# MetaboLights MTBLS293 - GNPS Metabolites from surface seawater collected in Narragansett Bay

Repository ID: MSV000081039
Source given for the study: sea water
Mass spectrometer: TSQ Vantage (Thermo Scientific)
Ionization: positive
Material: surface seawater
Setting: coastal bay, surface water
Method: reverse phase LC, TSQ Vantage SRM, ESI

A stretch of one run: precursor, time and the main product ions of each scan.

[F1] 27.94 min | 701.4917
358.200	8
385.400	10
423.390	10
457.666	9
475.343	9
525.659	11
529.268	14
565.239	14
605.261	16
619.644	16
640.345	10
641.272	16
643.253	10
655.267	9
657.739	20
673.424	16
682.673	10
683.471	100

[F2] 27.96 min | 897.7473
264.304	2
319.239	16
320.332	3
321.144	19
571.339	2
599.559	3
600.756	2
613.475	32
615.423	35
616.466	8
641.554	100
642.669	7
704.006	2
762.360	2
838.413	3
840.758	2
880.605	3

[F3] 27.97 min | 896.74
319.223	51
599.439	4
613.477	44
624.635	3
639.585	100
796.308	4
811.399	4
815.971	4
827.833	3
828.745	5
836.469	6
838.361	7

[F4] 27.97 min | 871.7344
320.118	3
321.148	41
382.118	6
588.616	4
594.196	4
594.750	6
615.408	100
616.508	21
643.274	7
735.393	10
736.689	19
811.459	5
812.307	10
812.899	4
814.459	6
818.657	3
834.242	5
854.142	11

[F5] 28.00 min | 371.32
110.879	10
128.907	54
146.912	58
198.925	4
220.215	5
234.979	5
240.899	41
245.056	7
259.065	100
288.296	7
290.231	4
311.312	5
328.023	5
329.247	9
352.235	6
353.114	15
354.411	13
355.151	7

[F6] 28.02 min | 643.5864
226.081	14
261.019	12
263.229	24
300.375	19
335.399	100
336.329	57
506.810	25
539.211	13
539.967	11
561.577	14
574.574	18
582.495	13
584.824	15
591.305	12
611.257	14
625.062	72
626.263	29
627.298	15

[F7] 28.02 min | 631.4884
270.066	6
311.320	7
316.939	8
319.149	100
343.097	16
350.967	6
375.339	46
427.007	9
457.258	6
459.479	5
464.049	5
480.513	12
494.985	9
549.310	5
571.133	7
612.841	12
613.396	12
614.378	7

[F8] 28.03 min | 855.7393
551.539	16
563.410	14
573.588	21
574.422	7
577.592	10
578.345	7
578.908	20
584.819	9
598.869	20
599.461	100
600.210	38
687.298	6
756.296	9
774.439	10
792.303	15
796.527	14
808.389	8
828.036	7

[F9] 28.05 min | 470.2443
301.294	3
409.301	6
411.344	3
451.416	5
452.011	3
453.187	100

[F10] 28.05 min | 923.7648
319.281	28
321.289	12
475.139	4
554.302	4
595.497	5
625.516	10
639.505	80
640.689	3
641.466	100
643.741	4
651.736	4
690.250	5
744.654	4
761.383	4
839.127	3
843.159	4
864.404	25
906.069	6

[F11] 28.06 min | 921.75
469.467	6
503.553	6
506.406	7
605.787	10
631.343	10
639.640	42
641.351	11
706.602	7
741.535	7
784.745	13
785.948	7
801.455	11
803.509	14
805.280	8
861.557	100
885.351	18
903.398	7
904.093	6

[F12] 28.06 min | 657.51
319.216	100
375.222	66
409.108	9
479.314	8
497.050	8
520.872	22
544.463	11
553.159	9
573.210	8
588.574	24
590.084	14
599.036	25
622.003	9
622.514	11
629.252	11
638.344	15
639.494	36
640.397	15

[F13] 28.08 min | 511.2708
333.283	100
343.021	91
345.092	30
351.384	20
365.148	51
378.218	20
383.140	29
400.378	20
413.248	26
429.124	82
430.181	47
435.132	21
451.475	29
453.191	32
469.384	21
482.359	21
493.364	81
495.422	21

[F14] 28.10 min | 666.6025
410.267	16
476.102	22
478.553	15
481.371	14
516.337	17
530.253	16
540.551	14
547.345	20
548.813	13
552.418	12
553.183	12
598.669	36
606.425	100
607.535	44
624.260	17
631.185	22
648.460	42
649.409	44

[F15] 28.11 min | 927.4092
474.573	8
475.135	100
642.404	9
669.319	6
670.401	10
711.739	4
809.630	4
811.403	15
844.573	4
866.663	4
908.555	9
925.870	6

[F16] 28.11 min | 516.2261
271.895	7
277.951	13
330.897	13
357.051	9
375.139	11
379.762	21
398.868	11
411.052	18
433.338	8
441.457	8
447.784	20
454.160	11
459.014	13
473.307	15
479.660	25
497.326	100
498.105	40
498.891	8

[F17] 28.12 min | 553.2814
237.178	18
302.120	35
413.238	16
425.280	16
465.074	17
471.562	22
484.874	16
492.421	50
493.251	62
494.465	34
506.483	16
507.291	22
509.293	28
510.615	23
516.905	29
517.500	25
534.321	38
535.338	100

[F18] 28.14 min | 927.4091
475.124	100
476.223	13
595.240	4
625.133	4
628.448	5
633.512	6
643.608	10
645.489	17
671.417	17
803.018	3
811.172	16
811.799	21
859.783	3
869.456	6
883.584	3
891.077	3
892.016	6
910.071	6

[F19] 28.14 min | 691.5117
315.258	14
319.207	100
339.193	81
375.415	61
393.258	13
395.319	75
435.374	13
504.543	20
533.617	12
535.359	59
548.525	21
549.401	37
563.315	31
576.467	14
631.431	93
673.151	24
673.688	30
674.324	33

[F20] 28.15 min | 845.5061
393.328	100
572.708	26
593.433	15
655.605	15
662.901	16
667.339	25
706.829	12
708.469	23
716.257	13
745.180	11
762.560	24
777.332	16
784.556	11
785.406	18
797.994	10
826.669	22
827.228	20
827.743	15

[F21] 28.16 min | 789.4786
325.375	5
353.248	2
532.160	3
533.327	4
551.246	16
563.474	100
579.248	11
663.607	2
669.402	2
720.667	2
729.553	4
771.162	3
771.765	2

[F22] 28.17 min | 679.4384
197.184	4
213.047	6
227.210	8
249.075	5
386.869	3
409.065	5
423.267	100
424.068	8
491.359	92
499.483	4
505.403	87
528.384	5
611.313	4
618.397	12
619.438	36
633.067	6
651.104	5
661.421	27

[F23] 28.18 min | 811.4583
327.025	2
329.051	2
555.208	61
583.208	100
751.270	6
793.274	3

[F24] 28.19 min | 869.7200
319.214	6
573.357	3
581.163	2
591.316	2
611.256	2
612.684	10
613.506	28
647.682	3
800.977	8
809.503	4
811.416	100
812.364	5
823.547	3

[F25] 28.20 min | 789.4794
326.351	5
341.107	4
516.114	4
532.526	4
533.268	14
534.189	5
539.445	5
551.229	11
552.338	16
562.121	4
563.448	24
564.418	100
579.119	6
580.223	12
627.642	4
634.812	4
708.527	6
772.669	4

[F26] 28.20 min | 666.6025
394.992	11
416.220	10
487.386	12
505.116	14
530.611	28
531.584	10
547.602	27
549.907	14
550.666	26
566.908	10
594.402	15
599.406	13
607.382	100
608.343	26
609.275	13
620.912	21
640.352	12
650.443	30

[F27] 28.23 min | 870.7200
300.267	1
319.253	14
359.070	1
401.048	1
502.547	1
546.260	1
613.499	29
615.093	1
675.301	2
709.266	1
734.226	1
802.828	1
810.605	3
812.512	19
816.730	1
823.692	1
852.316	1
870.710	100

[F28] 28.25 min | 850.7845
315.064	4
340.011	3
551.399	39
553.161	7
577.468	100
610.726	10
646.953	6
674.720	3
729.734	3
730.521	14
768.647	5
782.345	6
789.589	3
790.415	48
804.384	4
815.323	4
832.102	6
833.862	3

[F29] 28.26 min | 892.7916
407.193	19
454.904	21
467.206	14
527.282	16
634.393	21
635.733	23
722.419	25
724.453	17
741.197	19
754.944	14
756.341	15
810.215	12
824.659	67
831.628	44
832.309	100
846.375	72
874.451	58

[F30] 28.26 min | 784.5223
285.156	26
313.301	45
317.209	11
319.293	5
394.018	7
465.101	11
487.448	7
509.414	10
511.245	31
523.446	100
539.313	41
540.401	6
556.579	7
668.202	8
720.315	9
724.218	18
724.724	6
766.730	5

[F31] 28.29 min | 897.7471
319.216	18
321.188	35
322.249	12
600.739	6
601.321	9
613.375	6
614.432	25
615.330	26
615.880	8
616.425	31
629.466	6
641.480	21
642.477	100
643.309	36
763.113	6
841.459	6
869.730	7
881.443	9

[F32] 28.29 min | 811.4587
294.913	2
453.336	2
515.461	5
529.412	5
530.434	4
532.325	2
539.432	3
555.223	63
556.225	61
583.183	100
584.242	67
639.421	4
653.507	3
662.559	2
752.072	2
752.739	3
782.024	3
794.133	3

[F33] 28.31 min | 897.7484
319.227	13
320.293	2
321.341	9
417.849	3
591.280	2
599.459	6
613.487	31
614.601	4
615.423	34
616.494	6
641.517	100
642.408	19
762.344	6
813.513	6
829.789	2
830.580	2
840.579	5
880.006	2

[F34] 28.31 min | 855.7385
375.672	19
429.257	16
543.554	22
573.591	17
577.645	38
591.509	16
599.523	100
618.659	14
650.728	20
667.352	19
718.560	28
748.908	28
773.513	22
795.466	45
801.999	12
824.065	30
825.083	14
837.498	43

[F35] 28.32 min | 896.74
319.211	30
594.458	2
613.432	53
639.522	100
641.540	3
692.451	3
776.318	2
811.324	4
836.122	6
877.845	2

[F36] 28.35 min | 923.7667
319.071	39
320.388	12
335.308	6
605.670	6
626.606	7
629.661	6
639.519	29
640.487	55
641.556	68
642.432	100
643.331	7
648.736	7
658.465	6
669.556	6
726.218	7
788.959	9
805.745	6
865.403	21

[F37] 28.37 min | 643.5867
331.239	43
335.333	29
403.919	42
466.293	25
479.402	34
556.080	18
561.164	32
562.062	26
574.745	33
583.456	49
584.521	18
597.010	23
599.143	47
600.232	16
611.534	20
625.302	100
626.111	36
626.630	20

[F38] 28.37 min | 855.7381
517.681	5
525.669	6
544.512	6
552.423	9
571.320	6
573.061	6
573.797	11
577.478	17
599.421	100
600.040	8
600.545	13
637.877	9
672.394	8
682.537	9
736.181	6
794.664	8
837.717	8
838.249	6

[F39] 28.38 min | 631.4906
319.327	100
343.091	7
371.076	8
375.342	20
475.292	8
494.539	6
503.135	7
511.379	7
521.153	6
562.149	6
585.214	9
586.420	6
587.223	14
588.078	6
603.581	7
604.476	6
613.264	9
614.050	9

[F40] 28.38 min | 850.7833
385.321	4
470.269	6
492.158	4
516.495	4
551.620	12
552.491	11
567.187	6
569.130	5
577.472	46
578.431	38
597.190	4
671.470	7
690.681	5
731.724	12
733.328	8
791.374	100
815.701	6
834.606	7

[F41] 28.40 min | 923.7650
319.158	17
320.316	4
367.259	2
625.582	4
627.394	11
639.483	43
640.510	7
641.445	100
642.534	4
667.490	5
743.893	4
788.631	2
804.693	5
864.553	17
866.406	3
906.212	3

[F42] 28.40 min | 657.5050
319.216	100
339.338	6
343.407	8
375.401	21
385.336	10
480.094	7
525.147	11
529.075	16
531.303	6
537.161	13
557.169	10
588.409	15
611.590	15
616.675	6
620.935	7
625.162	13
639.372	20
657.502	17

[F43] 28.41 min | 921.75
563.420	14
591.476	19
620.418	15
625.677	27
634.205	10
639.512	51
643.202	20
661.792	24
682.235	10
684.315	16
784.385	11
801.419	32
815.562	18
835.324	24
861.614	100
863.139	20
903.408	9
904.016	12

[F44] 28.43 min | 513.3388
247.129	41
292.252	28
318.917	30
333.199	37
335.260	27
344.325	37
355.389	23
362.147	26
365.259	24
428.220	28
432.431	48
445.017	47
446.315	22
467.444	38
468.267	43
481.231	32
495.370	100
496.130	78

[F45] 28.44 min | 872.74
319.095	7
321.232	13
373.147	3
508.327	3
561.256	3
593.679	7
614.667	3
615.536	100
616.568	4
625.345	5
670.868	6
675.274	7
692.414	3
735.843	4
812.466	16
826.305	3
837.414	6
854.815	5

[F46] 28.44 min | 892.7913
441.510	6
539.280	6
568.925	7
585.505	6
593.552	9
601.472	14
602.284	8
636.242	7
638.292	12
639.669	5
647.750	8
741.482	5
771.513	11
794.481	6
825.802	7
833.379	100
836.829	5
875.611	5

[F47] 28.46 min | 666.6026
313.199	25
373.187	19
381.222	28
492.240	44
509.147	21
530.403	59
541.069	16
546.281	16
547.477	47
549.463	16
606.246	65
607.417	100
620.593	23
630.964	29
631.472	44
647.984	43
648.564	39
649.532	23

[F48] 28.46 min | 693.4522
211.132	7
227.071	9
249.099	6
319.032	4
345.213	3
353.932	2
437.180	49
505.283	100
556.735	5
573.393	4
624.729	9
625.918	4
633.327	26
634.326	2
646.694	3
649.568	6
656.978	3
675.441	7

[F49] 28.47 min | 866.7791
414.472	6
454.322	8
509.292	9
551.454	8
593.552	8
685.196	8
699.416	8
704.389	5
706.731	5
732.510	12
746.319	12
746.824	9
784.252	10
805.428	8
806.428	100
820.435	6
830.345	5
838.522	11

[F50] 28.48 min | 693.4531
211.123	7
227.280	9
232.205	9
249.109	12
394.903	6
437.172	43
438.302	35
505.321	47
506.309	100
520.304	9
538.178	6
566.704	8
574.271	6
575.473	9
578.364	13
634.497	23
676.463	6
677.288	7

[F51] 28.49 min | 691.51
319.089	67
339.207	66
375.301	34
379.398	22
394.289	18
395.257	44
435.214	25
505.468	17
534.271	27
536.332	16
536.949	18
548.291	27
564.450	34
630.820	24
631.524	100
647.249	18
655.366	15
673.206	34

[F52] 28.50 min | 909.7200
525.550	8
531.740	7
552.717	9
565.340	8
605.353	11
607.562	7
613.330	45
617.250	11
623.423	7
639.470	18
653.539	36
766.616	8
789.556	28
841.029	23
849.480	100
862.481	7
865.555	14
890.868	8

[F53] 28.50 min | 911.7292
531.405	3
599.501	6
613.405	29
614.316	9
615.539	48
616.500	4
626.515	3
627.180	4
629.574	12
634.422	4
653.407	5
654.780	4
655.397	100
656.486	23
713.683	4
740.638	3
827.691	6
852.501	5

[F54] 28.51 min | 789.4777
325.132	2
533.065	2
533.567	2
551.175	16
561.154	3
563.423	100
578.369	2
579.231	9
729.311	3
771.408	4

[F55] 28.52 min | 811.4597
555.227	77
583.196	100
742.502	2
750.521	5
751.344	4

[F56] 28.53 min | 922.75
319.175	30
582.675	4
583.392	2
605.358	4
625.758	6
634.572	3
639.516	100
640.498	8
641.279	4
644.587	4
650.272	4
665.829	2
718.709	6
742.484	4
786.783	4
854.481	9
862.421	9
862.922	10

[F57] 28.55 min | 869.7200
553.329	3
611.130	3
613.464	12
749.659	3
760.913	3
808.636	5
809.272	7
811.482	100
812.434	3
833.482	3

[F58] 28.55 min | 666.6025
290.058	7
414.962	12
510.362	10
526.574	13
530.592	26
543.485	8
547.446	18
548.457	29
558.508	10
573.576	9
585.818	11
599.244	35
607.323	100
608.305	18
608.919	17
624.255	7
649.208	29
649.942	23

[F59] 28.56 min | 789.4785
325.027	3
491.274	3
532.333	5
533.347	10
551.116	11
552.269	20
563.365	20
564.360	100
574.953	5
579.136	6
580.311	4
615.655	3
710.237	3
720.969	5
730.759	9
744.612	6
771.583	5
772.746	7

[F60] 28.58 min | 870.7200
301.132	3
317.042	5
319.311	49
342.319	4
540.431	3
551.422	9
591.619	3
612.927	15
613.483	100
614.584	11
643.431	3
671.306	4
764.336	10
812.104	14
812.621	61
826.071	6
834.146	6
852.454	8

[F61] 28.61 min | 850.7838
371.878	4
443.685	4
551.546	25
564.198	3
577.485	100
612.172	7
683.499	3
729.581	9
730.634	14
750.913	4
782.611	3
789.908	6
790.444	58
791.382	4
832.861	4
833.549	5

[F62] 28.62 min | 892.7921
366.341	16
443.463	58
497.665	31
512.533	29
593.506	21
619.233	21
634.611	29
635.550	70
663.197	15
676.058	43
688.229	30
756.897	22
832.685	100
833.675	23
846.423	25
857.654	19
874.574	55
875.564	31

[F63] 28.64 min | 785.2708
285.080	61
511.313	32
515.418	14
523.487	100
524.604	10
539.303	89
540.442	12
541.332	9
546.684	10
611.205	13
613.670	11
648.842	13
662.255	11
707.005	14
728.559	9
741.561	15
750.538	10
767.197	23

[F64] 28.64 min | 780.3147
295.248	3
493.138	2
509.047	12
549.096	9
599.658	3
629.237	2
659.527	5
669.144	3
718.988	3
719.572	19
720.374	10
761.447	2
762.273	2
763.114	100
780.325	16

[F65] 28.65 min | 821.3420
369.049	4
453.227	6
495.396	6
535.337	4
547.549	4
581.348	8
582.271	5
592.234	5
616.777	7
641.454	8
684.799	16
701.433	22
752.434	8
761.481	100
775.480	5
785.354	6
802.515	17
803.298	16

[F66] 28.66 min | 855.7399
525.427	7
545.373	13
551.893	8
572.426	7
573.577	7
577.580	13
598.158	9
599.435	100
605.113	7
650.817	9
669.710	8
686.069	9
759.567	15
787.184	8
795.017	19
808.806	9
827.421	8
837.393	7

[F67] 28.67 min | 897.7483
319.176	24
320.302	4
320.902	4
577.646	3
599.516	5
601.493	2
613.471	33
614.262	5
615.482	36
616.470	6
639.266	2
641.405	100
642.546	22
772.369	2
794.492	2
838.564	3
840.571	2
880.487	3

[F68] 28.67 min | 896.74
319.188	42
599.369	5
613.366	62
638.447	3
638.987	5
639.524	100
724.896	4
788.332	3
836.550	3
838.326	6

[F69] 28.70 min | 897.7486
318.723	4
319.319	18
321.210	12
322.317	17
545.443	5
551.230	4
600.487	5
613.646	7
614.490	26
615.308	10
616.552	35
617.645	5
641.562	43
642.413	100
643.552	8
763.515	7
780.581	4
839.481	11

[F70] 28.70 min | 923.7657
319.173	15
320.228	13
321.100	10
626.240	5
627.669	10
639.464	34
640.449	70
641.035	8
641.577	35
642.461	100
739.503	6
783.753	4
791.463	4
867.222	6
871.698	5
879.567	5
906.381	7
907.480	5

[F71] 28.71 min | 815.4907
351.085	14
352.664	4
362.157	5
517.444	11
531.502	10
577.204	6
579.071	19
586.281	5
587.415	4
589.449	100
605.310	10
640.726	4
648.603	6
669.429	4
678.855	4
746.608	7
755.401	4
796.866	8

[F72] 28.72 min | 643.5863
291.286	37
357.318	36
406.986	35
418.310	29
465.137	32
466.319	36
506.681	50
507.182	59
561.602	36
562.160	31
574.274	47
575.182	43
579.206	44
583.189	32
587.119	33
624.688	52
625.559	100
626.216	88

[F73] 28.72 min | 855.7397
311.165	3
321.081	3
476.968	4
529.234	4
551.496	9
552.522	4
573.430	46
577.461	20
578.199	3
599.464	100
600.387	13
652.869	2
668.368	8
674.351	3
698.184	9
788.560	3
796.427	3
821.824	3

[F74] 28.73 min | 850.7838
409.402	8
551.439	16
552.238	11
552.886	6
573.475	6
577.428	58
578.442	58
615.207	6
616.664	6
647.140	4
671.358	4
677.946	5
714.869	5
731.324	12
732.170	9
791.399	100
815.608	5
833.474	6
